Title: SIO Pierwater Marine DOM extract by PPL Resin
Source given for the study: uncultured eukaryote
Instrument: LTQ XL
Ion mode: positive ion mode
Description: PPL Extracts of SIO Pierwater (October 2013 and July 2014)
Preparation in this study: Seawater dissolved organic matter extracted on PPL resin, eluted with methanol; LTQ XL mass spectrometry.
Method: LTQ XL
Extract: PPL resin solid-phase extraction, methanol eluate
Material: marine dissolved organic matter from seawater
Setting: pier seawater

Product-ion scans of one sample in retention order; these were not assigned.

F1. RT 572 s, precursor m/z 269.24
≤ 10 % | 226.136 210.147
10–40 % | 252.203 195.030 213.209 227.240 197.179 242.179 225.235 254.168 253.045 238.212 224.283 255.190
> 40 % | 237.161 251.187 209.170 241.249

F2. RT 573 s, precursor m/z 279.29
≤ 10 % | 233.105 220.149 205.230 191.102 206.194 223.141 252.180 201.203 221.205
10–40 % | 219.161 262.124 248.112 251.170 235.150 237.169 265.111
> 40 % | 247.087 261.164

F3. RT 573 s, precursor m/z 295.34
≤ 10 % | 236.231 249.185 250.280 251.148 259.209 207.195 222.019 219.144 231.235 286.218
10–40 % | 235.255 278.317 264.169 221.121 267.086 237.213
> 40 % | 263.160 277.185

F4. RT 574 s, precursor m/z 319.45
≤ 10 % | 246.292 304.110 204.238
10–40 % | 288.209 302.318 276.293 275.323 245.188 260.214 273.304 231.127 303.206 277.165 248.306
> 40 % | 287.228 301.245 259.168 291.257

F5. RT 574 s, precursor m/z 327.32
≤ 10 % | 250.935 207.085 235.255
10–40 % | 299.286 310.297 253.209 283.239 296.338 285.023 254.233 300.063 268.294 239.113 249.174 291.289
> 40 % | 295.139 309.289 267.189

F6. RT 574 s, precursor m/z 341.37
≤ 10 % | 267.176 268.139 237.189
10–40 % | 313.263 324.400 325.210 297.340 295.147 326.212 310.189 299.120 251.300 298.244 282.246 277.204
> 40 % | 309.277 323.229 281.154

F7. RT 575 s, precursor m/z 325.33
≤ 10 % | 316.323
10–40 % | 297.140 251.170 308.269 279.193 281.278 237.224 294.235 289.306 280.100 298.235 269.015 227.253 255.282 309.192
> 40 % | 293.197 307.245 265.185

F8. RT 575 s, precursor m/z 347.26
≤ 10 % | 241.279 283.292 247.154 219.171 311.327 291.303 269.240 305.309 289.306
10–40 % | 287.278 319.260 303.294 273.224 301.230 316.358 296.955
> 40 % | 315.209 329.309

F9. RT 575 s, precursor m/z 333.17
≤ 10 % | 302.259 217.057 255.188 291.276 265.295 318.161 297.317 323.846
10–40 % | 287.319 289.289 274.313 283.307 290.325 316.244
> 40 % | 301.273 315.267 305.267 273.171

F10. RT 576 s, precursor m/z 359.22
≤ 10 % | 271.180 317.238 300.241 174.147 314.188 301.309
10–40 % | 299.313 331.241 315.274 313.251 285.264 322.960 309.248 342.308 328.248 297.102
> 40 % | 327.179 341.286

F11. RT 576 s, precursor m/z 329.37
10–40 % | 287.259 270.253 255.254 312.168 285.221 298.160 283.155 241.165 256.119 293.346 273.240 302.255 223.193 314.281
> 40 % | 297.246 269.256 301.286 311.146

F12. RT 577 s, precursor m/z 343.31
≤ 10 % | 197.065
10–40 % | 299.151 307.232 265.308 297.304 316.219 269.128 301.282 282.277 257.310 255.149 293.074 270.083 241.030
> 40 % | 311.212 325.239 283.258 315.156

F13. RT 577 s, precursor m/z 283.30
≤ 10 % | 267.209 247.167 233.137 219.103
10–40 % | 255.131 223.176 252.115 209.228 241.217 195.085 239.158 268.207 224.191 227.171 210.166
> 40 % | 265.231 251.169 266.168

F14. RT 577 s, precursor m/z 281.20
≤ 10 % | 222.214 211.240 245.037 147.162 267.110 223.202
10–40 % | 265.207 221.187 239.108 253.234 264.286 266.227 225.100 235.271 207.136 237.278
> 40 % | 249.066 263.182

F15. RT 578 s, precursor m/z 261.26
≤ 10 % | 246.230 230.193 203.073 231.277 173.216 205.115 189.115 188.223
10–40 % | 233.175 201.155 219.132 217.170 215.195 244.215 202.215 187.150
> 40 % | 229.144 243.170

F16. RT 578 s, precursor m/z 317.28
≤ 10 % | 290.246 267.283 261.275 244.201 245.141 243.129 302.140
10–40 % | 289.222 273.159 286.238 271.309 300.237 258.198 275.213 274.166
> 40 % | 285.183 299.224 257.086

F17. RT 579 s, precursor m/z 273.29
≤ 10 % | 243.191
10–40 % | 213.240 256.241 231.261 229.265 214.241 259.173 258.301 235.032 228.191 227.160 217.118 199.208 246.209 215.250
> 40 % | 241.155 255.136 245.192

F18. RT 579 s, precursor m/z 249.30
≤ 10 % | 193.160 161.138 191.193 234.255 190.184 233.207 218.160 219.105 176.219
10–40 % | 189.178 221.229 203.142 205.158 175.185 207.208 232.248
> 40 % | 231.128 217.133

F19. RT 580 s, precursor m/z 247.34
≤ 10 % | 159.059 218.009
10–40 % | 203.054 230.176 205.107 173.159 201.158 216.186 204.144 188.102 189.129 202.111 191.220 232.244
> 40 % | 229.159 215.172 219.128 187.064

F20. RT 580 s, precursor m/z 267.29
≤ 10 % | 203.163 211.176 231.164 225.062
10–40 % | 207.206 223.195 209.124 252.200 193.235 221.228 250.111 237.114 251.075 179.085 236.199
> 40 % | 235.074 249.110 239.169

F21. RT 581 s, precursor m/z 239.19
≤ 10 % | 230.153 195.140 183.204 181.124 203.125 163.117 222.169 133.116 168.975 139.023 137.128
10–40 % | 179.172 211.094 193.163 197.224 165.150
> 40 % | 207.076 221.083

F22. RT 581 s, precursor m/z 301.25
10–40 % | 255.248 259.169 213.265 227.182 257.211 258.160 245.163 270.317 265.126 285.281 243.239 199.242 256.159
> 40 % | 269.226 283.207 273.166 241.169 284.253

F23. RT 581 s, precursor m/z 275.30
10–40 % | 231.198 232.227 216.212 260.103 233.193 229.231 244.217 201.195 230.191 239.096 187.204 205.129 219.222
> 40 % | 243.098 257.122 258.197 247.150 215.187

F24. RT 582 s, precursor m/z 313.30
10–40 % | 271.197 267.200 239.258 254.141 298.066 277.001 225.237 268.327 263.105 286.147 270.180 211.266
> 40 % | 281.101 295.214 253.198 296.170 285.208 282.246

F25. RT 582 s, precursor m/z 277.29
≤ 10 % | 235.194 218.145 232.146 204.162 219.041 221.224 227.229
10–40 % | 260.241 217.167 249.177 246.210 203.166 200.181 263.080 233.180 231.216
> 40 % | 245.087 259.138

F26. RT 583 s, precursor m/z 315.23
≤ 10 % | 272.219 227.165 259.114 216.210 187.120 265.255 269.295
10–40 % | 298.205 241.237 273.127 242.298 271.203 279.131 256.253
> 40 % | 283.178 297.195 287.165 255.209

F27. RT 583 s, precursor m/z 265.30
≤ 10 % | 221.189 191.186 207.230 229.210 215.113 223.155 177.171 209.213 201.179 234.239 250.137 203.223
10–40 % | 205.246 237.272 219.188 248.137
> 40 % | 247.171 233.086

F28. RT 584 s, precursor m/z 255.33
≤ 10 % | 238.200 211.208 240.123 205.080 191.068 169.155 197.248 167.068 199.231 210.229
10–40 % | 195.162 227.125 213.209 181.145 209.224 219.135
> 40 % | 223.177 237.133

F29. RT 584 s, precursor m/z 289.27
≤ 10 % | 274.241 201.198 253.219
10–40 % | 272.234 261.245 258.229 215.179 245.172 243.093 247.149 230.175 246.191 262.270 244.191 216.239
> 40 % | 257.148 271.158 229.077

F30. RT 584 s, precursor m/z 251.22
≤ 10 % | 195.147 208.219 236.284 173.107 159.164 207.107 220.240 175.196 123.116
10–40 % | 191.170 223.100 205.170 215.077 209.161 177.120 234.161
> 40 % | 233.091 219.035

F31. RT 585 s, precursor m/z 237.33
≤ 10 % | 196.203 223.182 193.189 151.156 182.232
10–40 % | 195.197 206.237 191.132 179.159 163.010 180.992 210.249 164.137
> 40 % | 205.115 219.202 177.070 209.119 220.229

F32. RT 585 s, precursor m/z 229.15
≤ 10 % | 171.164 193.091 220.197 214.071 155.171 159.154 145.112 165.171 213.140 215.195
10–40 % | 169.057 187.173 183.134 185.084 173.065
> 40 % | 197.152 211.153 201.120

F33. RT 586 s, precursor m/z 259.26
≤ 10 % | 203.127 228.133 229.100 201.177 232.258 173.140 209.238 230.281
10–40 % | 199.104 244.218 185.083 215.218 217.178 146.144
> 40 % | 242.209 231.244 227.133 241.149

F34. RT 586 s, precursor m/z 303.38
10–40 % | 272.200 286.204 261.174 275.185 259.228 244.280 215.152 260.133 267.186 276.286 258.193 229.180 230.200 216.220 293.907
> 40 % | 271.119 285.147 243.202

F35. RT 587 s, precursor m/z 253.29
≤ 10 % | 236.143 195.155 197.183 203.071 209.225 165.091 189.220 243.927 237.295 183.111
10–40 % | 193.142 225.186 161.098 211.171 179.104 207.223
> 40 % | 221.172 235.161

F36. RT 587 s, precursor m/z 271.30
≤ 10 % | 213.222 228.168
10–40 % | 254.160 229.157 197.252 227.130 225.244 256.142 240.137 235.205 153.926 215.196 244.169 212.233
> 40 % | 239.114 253.128 211.196 243.215

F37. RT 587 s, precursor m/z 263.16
≤ 10 % | 189.077 246.154 220.149 205.165 161.201 248.256 227.258 207.214 175.155 233.152 202.204
10–40 % | 203.223 235.223 219.160 217.231 221.210
> 40 % | 231.130 245.101

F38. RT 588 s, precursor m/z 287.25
≤ 10 % | 244.234 260.271 217.156 273.210
10–40 % | 270.177 212.965 243.182 241.236 245.125 231.267 251.199 256.202 272.188 228.257
> 40 % | 255.134 269.146 259.218 227.093

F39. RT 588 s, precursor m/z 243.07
≤ 10 % | 173.157 229.149 200.188 185.220 184.122 155.173
10–40 % | 183.183 201.217 197.064 187.203 228.201 169.187 199.254 171.201 226.117
> 40 % | 215.207 225.048 211.079

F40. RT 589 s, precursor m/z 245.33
≤ 10 % | 186.176 209.196 187.172 215.220 200.101
10–40 % | 228.240 201.165 199.135 189.219 203.228 231.207 214.245 230.230 202.154
> 40 % | 213.087 227.175 217.119 185.180

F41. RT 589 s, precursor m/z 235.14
≤ 10 % | 190.154 151.114 162.994 192.057 177.204 147.081
10–40 % | 193.102 179.136 191.097 189.042 218.197 161.171 220.114 205.207
> 40 % | 203.106 217.219 207.139 175.162

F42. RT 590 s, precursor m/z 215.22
≤ 10 % | 198.050 169.142 179.115 145.141 133.160 188.045 185.235 143.157 193.190 121.066 114.083 156.998 103.016
10–40 % | 183.124 159.112 200.114
> 40 % | 187.183 197.202

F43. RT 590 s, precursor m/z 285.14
≤ 10 % | 226.255 213.222 235.088 197.152 221.118 227.246
10–40 % | 257.183 211.160 239.237 243.159 241.165 249.273 270.199 268.207 229.228
> 40 % | 253.150 267.244 225.120

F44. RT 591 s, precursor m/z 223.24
≤ 10 % | 179.176 135.078 165.122 159.013 206.198 121.126 209.013 123.134
10–40 % | 195.196 177.098 181.135 167.111 149.013 207.050 208.189
> 40 % | 191.116 205.099 163.041

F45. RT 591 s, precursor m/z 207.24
≤ 10 % | 193.020 133.051 190.094 149.187 123.158 164.050 146.158 118.846 125.053
10–40 % | 165.199 163.058 161.187 151.188 192.133
> 40 % | 175.060 189.186 179.058 147.052

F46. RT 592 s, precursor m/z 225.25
≤ 10 % | 189.161 155.044 137.131 208.096 182.127 211.082 153.137
10–40 % | 183.118 179.128 210.221 181.186 167.133 169.152 215.900
> 40 % | 207.115 193.155 197.126 165.081

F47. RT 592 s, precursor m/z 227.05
≤ 10 % | 170.195 135.084 114.084 177.195 168.220
10–40 % | 185.146 184.079 181.171 183.209 197.186 171.219 198.174 156.952 166.158
> 40 % | 199.113 194.229 195.094 96.069

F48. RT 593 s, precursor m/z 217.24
≤ 10 % | 133.138 158.031 179.844 146.118
10–40 % | 161.178 202.118 171.115 173.214 200.178 190.118 147.121 203.136 187.165
> 40 % | 189.079 199.163 185.155 157.021 175.119

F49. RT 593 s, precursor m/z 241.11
≤ 10 % | 205.184 185.161 195.180 183.220 197.084 166.958 176.973 191.050 169.116 157.053 163.178 209.996
10–40 % | 213.249 181.135 199.176 224.191
> 40 % | 209.066 223.077

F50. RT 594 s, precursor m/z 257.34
10–40 % | 211.234 240.215 214.202 213.222 183.237 226.050 230.247 221.256 201.172 185.150 187.187 173.112
> 40 % | 225.059 239.204 229.155 242.143 197.208 215.159

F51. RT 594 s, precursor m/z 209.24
≤ 10 % | 121.128 179.080 193.030 166.042 164.157 113.014
10–40 % | 167.086 127.152 163.125 153.183 165.034 135.168 194.199 139.097
> 40 % | 177.129 191.199 149.093 181.104

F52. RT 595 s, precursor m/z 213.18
≤ 10 % | 139.182 167.170 196.162 186.180 204.080 199.145 141.174 125.063 177.920 154.158 163.168
10–40 % | 171.156 152.978 198.068 157.134
> 40 % | 185.062 181.102 195.192

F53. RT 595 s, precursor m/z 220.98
≤ 10 % | 178.090 192.245 204.142 147.141 176.096 191.148 162.173
10–40 % | 175.041 179.087 206.119 163.048 165.116 177.126 188.107
> 40 % | 203.175 189.133 193.170 161.060

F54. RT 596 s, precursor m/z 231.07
≤ 10 % | 161.130 201.222 159.173 173.183 186.097
10–40 % | 189.164 171.209 187.000 214.190 157.103 216.170 185.144 188.148 175.188 202.192
> 40 % | 203.189 198.986 213.125

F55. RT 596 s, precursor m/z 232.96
10–40 % | 191.178 204.084 189.148 187.242 159.116 188.240 216.255 218.140 177.043 161.207 172.124
> 40 % | 201.096 214.166 215.116 205.214 173.203 200.188 147.166

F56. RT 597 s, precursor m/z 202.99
≤ 10 % | 173.098 119.042 186.146 107.131 119.982 145.172 179.818 136.066 137.132
10–40 % | 185.203 171.105 157.069 143.123 187.213 147.120 159.020 188.168
> 40 % | 175.124

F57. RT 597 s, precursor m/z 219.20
≤ 10 % | 145.115 131.107 176.161 160.211
10–40 % | 177.123 173.087 202.214 161.167 203.237 204.152 162.008 189.240 163.107 175.072
> 40 % | 201.181 191.178 187.024 159.181

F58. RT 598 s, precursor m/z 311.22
≤ 10 % | 265.124 149.143 250.183 275.164 281.166 211.228 266.266 296.238 261.254
10–40 % | 283.253 237.222 294.197 269.257 267.064 284.270
> 40 % | 293.207 279.196 251.135

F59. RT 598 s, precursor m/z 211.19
≤ 10 % | 197.171 167.164 180.124 136.976 108.964 195.152 112.079
10–40 % | 165.098 194.190 155.044 181.077 121.044
> 40 % | 179.169 193.123 183.026 169.200 151.141 196.223

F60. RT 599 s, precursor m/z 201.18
≤ 10 % | 157.187 155.177 141.080 171.143 172.028 158.163 107.131 143.135 119.127 153.158 131.104
10–40 % | 145.027 183.227 186.023 169.140 184.172
> 40 % | 173.082 159.165

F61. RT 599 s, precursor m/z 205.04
≤ 10 % | 175.054 148.939 147.130 135.105 143.072 162.062 132.909 126.009 106.974
10–40 % | 177.194 187.158 125.110 189.955 163.138 161.149 145.117 159.089
> 40 % | 173.048

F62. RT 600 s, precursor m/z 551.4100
≤ 10 % | 463.362 515.268 475.400 447.305 449.220 520.155 391.346 534.428 419.364 523.425 461.214 493.328
10–40 % | 507.292 491.437 477.404 489.409
> 40 % | 519.300 533.264

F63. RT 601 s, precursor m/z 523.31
≤ 10 % | 487.320 493.446 447.417 419.253 391.428 473.347 462.674 459.214
10–40 % | 504.403 463.371 479.377 434.447 490.481 435.395 449.389 461.384
> 40 % | 491.367 505.327

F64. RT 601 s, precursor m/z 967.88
≤ 10 % | 907.606 905.532 891.571 924.636 903.560 835.580 937.868 879.675 939.648 839.016
10–40 % | 936.661 923.642 950.564 931.568 839.682 893.644
> 40 % | 935.544 949.562

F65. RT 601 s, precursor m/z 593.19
≤ 10 % | 532.611 465.409 461.396 557.370 563.378 447.369 433.384
10–40 % | 549.363 533.349 560.391 574.401 519.318 531.392 548.554 505.427 517.381
> 40 % | 561.337 575.357

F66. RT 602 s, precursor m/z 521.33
≤ 10 % | 433.334 493.306 389.229 491.408 417.304 485.312 475.388 435.363 490.390
10–40 % | 477.357 461.284 488.589 447.389 459.294 502.442 445.305
> 40 % | 489.408 503.331

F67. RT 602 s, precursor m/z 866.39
≤ 10 % | 849.579 704.557 778.725
10–40 % | 821.628 835.624 822.528 806.529 830.546 803.884 805.771 705.645 791.571 838.370 820.619
> 40 % | 834.508 848.564 833.691 847.571

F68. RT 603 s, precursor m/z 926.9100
≤ 10 % | 896.734 867.533 865.472 864.530
10–40 % | 909.604 882.515 866.585 883.563 798.669 852.571 890.738 853.456 898.683 876.467 862.466
> 40 % | 894.504 908.507 895.525

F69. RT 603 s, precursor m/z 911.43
≤ 10 % | 880.686 850.616 807.632 809.476
10–40 % | 867.649 837.598 875.563 866.675 783.635 851.549 849.590 874.470 835.521 823.664
> 40 % | 879.526 878.604 893.594 892.740

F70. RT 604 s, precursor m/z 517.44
≤ 10 % | 487.306 481.401 429.356 467.265 489.416 389.327 441.349 500.365 471.319 456.741 486.192 399.219
10–40 % | 443.394 457.427 455.356
> 40 % | 485.235 499.287 473.376

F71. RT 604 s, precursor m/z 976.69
≤ 10 % | 847.854
10–40 % | 932.682 959.547 957.931 945.537 940.221 848.702 914.594 902.680 916.735 931.511 946.622 903.724 858.580 933.593
> 40 % | 944.651 958.624 943.991

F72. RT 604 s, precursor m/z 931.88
≤ 10 % | 759.474 843.388 872.545 858.643 855.560 741.445 886.523
10–40 % | 887.573 900.467 857.572 914.460 871.535 895.544 869.550 803.619 888.618
> 40 % | 899.483 913.537

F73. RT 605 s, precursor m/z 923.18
≤ 10 % | 863.545 847.742 873.522
10–40 % | 878.606 879.571 862.577 860.666 849.475 848.630 886.593 861.628 887.574 794.935 872.602
> 40 % | 890.546 904.538 891.560 905.634

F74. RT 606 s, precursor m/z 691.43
≤ 10 % | 602.479 615.369 646.516 641.474 661.441
10–40 % | 658.477 647.431 672.491 631.412 629.268 617.407 655.434 660.379 603.450 563.365 674.411
> 40 % | 659.418 673.420
